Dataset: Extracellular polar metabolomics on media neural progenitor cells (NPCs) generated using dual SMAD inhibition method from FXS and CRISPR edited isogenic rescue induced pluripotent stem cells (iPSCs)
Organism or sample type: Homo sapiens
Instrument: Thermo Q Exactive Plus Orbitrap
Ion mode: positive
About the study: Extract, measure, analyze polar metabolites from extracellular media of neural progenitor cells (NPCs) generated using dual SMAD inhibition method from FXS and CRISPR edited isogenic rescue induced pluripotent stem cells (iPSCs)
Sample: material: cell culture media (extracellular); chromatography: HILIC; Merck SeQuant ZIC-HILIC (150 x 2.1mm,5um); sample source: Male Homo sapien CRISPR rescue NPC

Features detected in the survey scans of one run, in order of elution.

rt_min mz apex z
6.85 247.106 1.5e5 -
6.85 149.128 1.5e5 -
6.85 142.134 1.4e5 -
6.85 236.035 1.3e5 -
6.85 190.122 1.2e5 -
6.85 278.247 1.1e5 -
6.85 216.084 8.2e4 -
6.88 246.112 2.8e5 -
6.88 159.076 1.2e5 -
6.88 146.154 1.1e5 -
6.88 260.058 1.1e5 -
6.88 140.126 1.1e5 -
6.88 164.092 1.1e5 -
6.88 261.054 7.7e4 -
6.88 223.144 7.5e4 -
6.90 180.078 3.7e5 -
6.90 118.082 1.7e5 -
6.90 119.060 8.4e4 -
6.90 365.157 6.9e4 -
6.90 161.071 6.5e4 -
6.92 146.129 8.9e4 -
6.92 220.133 7.6e4 -
6.95 118.123 5.6e5 -
6.95 167.154 2.1e5 -
6.95 255.101 1.7e5 -
6.95 244.097 1.2e5 -
6.95 164.128 7.0e4 -
6.97 128.118 5.2e5 -
6.97 225.131 3.0e5 -
6.97 229.154 3.0e5 -
6.97 182.129 2.2e5 -
6.97 118.090 1.9e5 -
6.97 200.058 9.5e4 -
6.97 333.168 9.4e4 -
6.97 185.165 8.5e4 -
6.97 171.076 6.9e4 -
7.00 178.098 8.1e4 -
7.00 150.112 7.6e4 -
7.00 82.066 7.1e4 -
7.00 150.055 6.6e4 -
7.00 297.159 5.6e4 -
7.02 85.076 3.4e5 -
7.02 118.083 1.4e5 -
7.02 239.160 1.1e5 -
7.02 128.126 7.5e4 -
7.02 147.149 7.4e4 -
7.02 225.123 6.6e4 -
7.02 189.113 6.4e4 -
7.04 179.154 3.8e5 -
7.04 344.227 1.1e5 -
7.04 112.112 1.0e5 -
7.04 124.044 9.7e4 -
7.04 186.196 9.4e4 -
7.04 116.144 9.0e4 -
7.04 381.079 6.8e4 -
7.04 128.143 6.8e4 -
7.04 174.103 6.2e4 -
7.04 116.118 6.2e4 -
7.04 155.137 5.9e4 -
7.07 114.103 4.8e5 -
7.07 200.068 4.2e5 -
7.07 92.037 3.7e5 -
7.07 103.039 3.5e5 -
7.07 162.124 3.4e5 -
7.07 142.097 2.7e5 -
7.07 124.041 2.6e5 -
7.07 179.118 2.0e5 -
7.07 82.014 1.6e5 -
7.07 212.118 1.5e5 -
7.07 372.318 1.4e5 -
7.07 148.042 1.2e5 -
7.07 158.165 9.3e4 -
7.07 160.181 9.0e4 -
7.07 201.160 7.2e4 -
7.07 150.058 6.7e4 -
7.09 87.044 3.6e5 -
7.09 151.097 1.3e5 -
7.09 222.181 1.0e5 -
7.09 117.139 9.6e4 -
7.09 202.155 8.7e4 -
7.09 224.113 7.8e4 -
7.09 170.096 7.4e4 -
7.09 134.060 7.3e4 -
7.09 130.134 5.0e4 -
7.11 85.029 1.0e5 -
7.11 106.099 9.3e4 -
7.11 409.183 7.3e4 -
7.14 139.018 5.3e5 -
7.14 180.138 1.5e5 -
7.14 122.006 9.8e4 -
7.14 119.086 9.1e4 -
7.14 146.114 7.9e4 -
7.14 275.090 6.6e4 -
7.14 135.055 6.4e4 -
7.16 89.079 4.8e5 -
7.16 97.992 3.6e5 -
7.16 162.133 2.4e5 -
7.16 162.180 2.1e5 -
7.16 128.954 1.8e5 -
7.16 294.202 1.7e5 -
7.16 169.133 1.1e5 -
7.16 206.102 9.9e4 -
7.16 314.084 9.6e4 -
7.16 213.159 9.1e4 -
7.16 300.201 6.9e4 -
7.16 179.129 6.7e4 -
7.16 240.180 6.6e4 -
7.19 116.107 2.7e5 -
7.19 167.093 1.2e5 -
7.19 166.064 1.2e5 -
7.19 144.138 1.0e5 -
7.19 203.223 9.8e4 -
7.19 72.045 8.6e4 -
7.19 278.247 6.9e4 -
7.19 106.053 6.3e4 -
7.21 164.067 5.4e5 -
7.21 160.133 3.1e5 -
7.21 125.038 2.9e5 -
7.21 274.092 1.5e5 -
7.21 188.035 1.3e5 -
7.21 248.233 1.2e5 -
7.21 163.123 1.1e5 -
7.21 200.139 8.8e4 -
7.21 177.095 7.3e4 -
7.21 296.045 7.2e4 -
7.21 277.113 5.9e4 -
7.21 280.983 5.7e4 -
7.21 176.070 5.2e4 -
7.23 141.051 2.3e5 -
7.23 118.091 1.8e5 -
7.23 89.071 8.8e4 -
7.23 178.098 7.7e4 -
7.23 203.139 7.1e4 -
7.23 150.055 7.1e4 -
7.23 207.017 6.9e4 -
7.23 142.123 6.8e4 -
7.23 138.091 6.7e4 -
7.23 136.097 6.6e4 -
7.23 189.113 6.0e4 -
7.26 86.097 5.5e5 -
7.26 149.027 1.6e5 -
7.26 428.275 1.4e5 -
7.26 147.022 1.4e5 -
7.26 202.108 8.3e4 -
7.26 202.155 6.5e4 -
7.26 118.099 4.9e4 -
7.28 144.102 3.3e5 -
7.28 140.082 2.1e5 -
7.28 91.055 2.1e5 -
7.28 247.129 1.7e5 -
7.28 180.113 1.5e5 -
7.28 416.373 1.4e5 -
7.28 122.096 7.4e4 -
7.28 223.107 6.6e4 -
7.28 128.126 6.4e4 -
7.28 130.097 5.2e4 -
7.31 197.128 2.9e5 -
7.31 332.331 2.1e5 -
7.31 284.196 2.1e5 -
7.31 212.212 1.5e5 -
7.31 176.128 1.1e5 -
7.31 304.299 9.2e4 -
7.31 339.264 7.9e4 -
7.31 187.144 7.6e4 -
7.31 186.160 7.5e4 -
7.31 132.077 6.8e4 -
7.31 140.107 6.5e4 -
7.31 236.139 6.5e4 -
7.31 196.116 6.5e4 -
7.31 174.103 6.2e4 -
7.31 149.107 5.5e4 -
7.33 124.052 6.5e4 -
7.35 167.101 6.0e4 -
7.38 150.077 2.0e5 -
7.38 137.059 2.0e5 -
7.38 185.165 7.8e4 -
7.38 153.122 6.5e4 -
7.38 234.134 5.8e4 -
7.40 202.180 2.7e5 -
7.40 284.163 1.6e5 -
7.40 181.060 1.4e5 -
7.40 128.143 9.4e4 -
7.40 126.895 7.9e4 -
7.40 297.111 6.8e4 -
7.40 226.107 6.3e4 -
7.40 162.168 6.0e4 -
7.40 275.090 5.1e4 -
7.40 196.133 5.0e4 -
7.40 177.138 4.6e4 -
7.42 168.077 3.0e5 -
7.42 212.084 2.4e5 -
7.42 182.033 1.9e5 -
7.42 277.199 1.3e5 -
7.42 193.133 1.1e5 -
7.42 212.109 9.1e4 -
7.42 188.092 8.9e4 -
7.42 212.079 7.2e4 -
7.42 118.092 6.8e4 -
7.42 122.086 6.1e4 -
7.42 117.066 5.8e4 -
